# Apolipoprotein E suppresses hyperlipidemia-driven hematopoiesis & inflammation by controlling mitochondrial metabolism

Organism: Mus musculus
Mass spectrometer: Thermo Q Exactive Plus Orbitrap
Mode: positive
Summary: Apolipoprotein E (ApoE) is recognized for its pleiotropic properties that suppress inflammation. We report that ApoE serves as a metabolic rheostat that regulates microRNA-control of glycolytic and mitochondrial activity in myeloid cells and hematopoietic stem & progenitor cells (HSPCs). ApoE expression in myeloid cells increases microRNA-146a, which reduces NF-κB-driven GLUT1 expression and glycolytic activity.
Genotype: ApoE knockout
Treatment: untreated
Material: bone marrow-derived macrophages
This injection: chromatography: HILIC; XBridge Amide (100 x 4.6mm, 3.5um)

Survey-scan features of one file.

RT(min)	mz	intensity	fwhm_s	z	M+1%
10.50	302.074	4.8e5	13	-	-
10.50	520.554	4.0e5	13	2	90
10.50	599.034	3.4e5	15	-	-
10.50	681.537	3.4e5	11	-	-
10.50	176.066	3.1e5	26	-	-
10.50	351.076	3.0e5	7	-	-
10.50	845.540	2.8e5	10	-	-
10.50	84.667	1.8e5	18	-	-
10.50	186.808	1.4e5	15	-	-
10.53	602.557	9.7e5	11	2	49
10.53	722.036	8.9e5	11	-	-
10.53	449.645	5.1e5	10	-	-
10.53	221.019	5.0e5	13	-	-
10.53	105.031	4.1e5	49	-	-
10.53	269.158	4.0e5	86	-	-
10.53	701.199	3.8e5	7	-	-
10.55	527.007	2.1e5	10	-	-
10.55	86.096	1.9e5	11	-	-
10.58	758.999	7.5e5	8	-	-
10.58	186.968	5.2e5	59	-	-
10.58	544.483	4.8e5	42	2	42
10.58	280.998	4.7e5	7	-	-
10.58	637.002	4.4e5	8	-	-
10.58	854.995	2.5e5	16	-	-
10.61	146.118	9.0e5	11	-	-
10.61	314.020	7.4e5	15	-	-
10.61	146.013	6.1e5	51	-	-
10.61	760.004	6.1e5	8	-	-
10.61	177.014	5.6e5	7	-	-
10.61	841.001	4.8e5	10	-	-
10.61	801.008	3.9e5	7	-	-
10.61	198.996	3.5e5	7	-	-
10.61	168.100	2.1e5	10	-	-
10.64	268.975	8.9e5	122	-	-
10.64	514.967	6.9e5	16	-	-
10.64	123.053	4.5e5	49	-	-
10.64	186.902	4.2e5	116	-	-
10.64	560.028	3.7e5	13	-	-
10.64	846.024	3.3e5	24	-	-
10.64	724.032	3.0e5	8	-	-
10.64	691.494	2.4e5	16	-	-
10.64	105.015	1.8e5	51	-	-
10.64	75.555	1.7e5	117	-	-
10.66	232.017	6.2e5	13	-	-
10.66	642.031	2.5e5	11	-	-
10.66	76.479	1.1e5	10	-	-
10.69	396.023	4.8e5	11	-	-
10.69	600.018	4.4e5	124	-	-
10.69	582.994	2.6e5	34	-	-
10.69	84.668	1.5e5	11	-	-
10.72	667.487	6.1e5	15	-	-
10.72	749.488	5.0e5	49	-	-
10.72	64.035	3.6e5	64	-	-
10.72	478.026	3.5e5	16	-	-
10.74	597.049	4.7e5	41	-	-
10.74	803.520	3.1e5	23	-	-
10.74	190.002	2.3e5	18	-	-
10.77	830.990	1.1e6	23	-	-
10.77	626.486	8.2e5	21	-	-
10.77	721.017	7.9e5	16	-	-
10.77	515.047	7.2e5	44	-	-
10.77	351.030	6.7e5	13	-	-
10.77	527.489	5.4e5	28	-	-
10.77	433.044	4.9e5	91	-	-
10.77	790.490	4.4e5	55	-	-
10.77	732.494	3.4e5	36	-	-
10.77	160.133	2.8e5	11	-	-
10.77	574.962	2.7e5	26	-	-
10.77	350.922	2.4e5	16	-	-
10.80	432.980	9.7e5	126	-	-
10.80	885.021	6.3e5	18	-	-
10.80	207.159	2.6e5	44	-	-
10.80	310.025	2.4e5	21	-	-
10.80	159.113	2.4e5	24	-	-
10.80	76.479	1.4e5	18	-	-
10.83	424.033	1.1e6	11	-	-
10.83	702.973	1.0e6	47	1	27
10.83	597.029	8.9e5	16	-	-
10.83	506.036	8.3e5	15	-	-
10.83	588.039	6.9e5	10	-	-
10.83	556.510	6.6e5	11	-	-
10.83	708.488	5.9e5	42	-	-
10.83	269.026	4.6e5	18	-	-
10.83	105.004	4.5e5	28	-	-
10.83	679.071	4.2e5	13	-	-
10.83	872.493	4.1e5	39	-	-
10.83	764.023	3.6e5	42	-	-
10.83	119.058	3.0e5	95	-	-
10.83	664.996	1.9e5	15	-	-
10.85	216.063	8.1e5	10	-	-
10.85	752.042	3.3e5	11	-	-
10.85	834.046	2.5e5	7	-	-
10.85	64.004	1.6e5	20	-	-
10.88	670.041	5.5e5	15	-	-
10.88	187.028	2.7e5	11	-	-
10.88	176.066	2.3e5	31	-	-
10.88	551.332	2.0e5	13	-	-
10.88	656.965	1.8e5	10	-	-
10.91	351.019	1.0e6	41	-	-
10.91	105.005	5.0e5	16	-	-
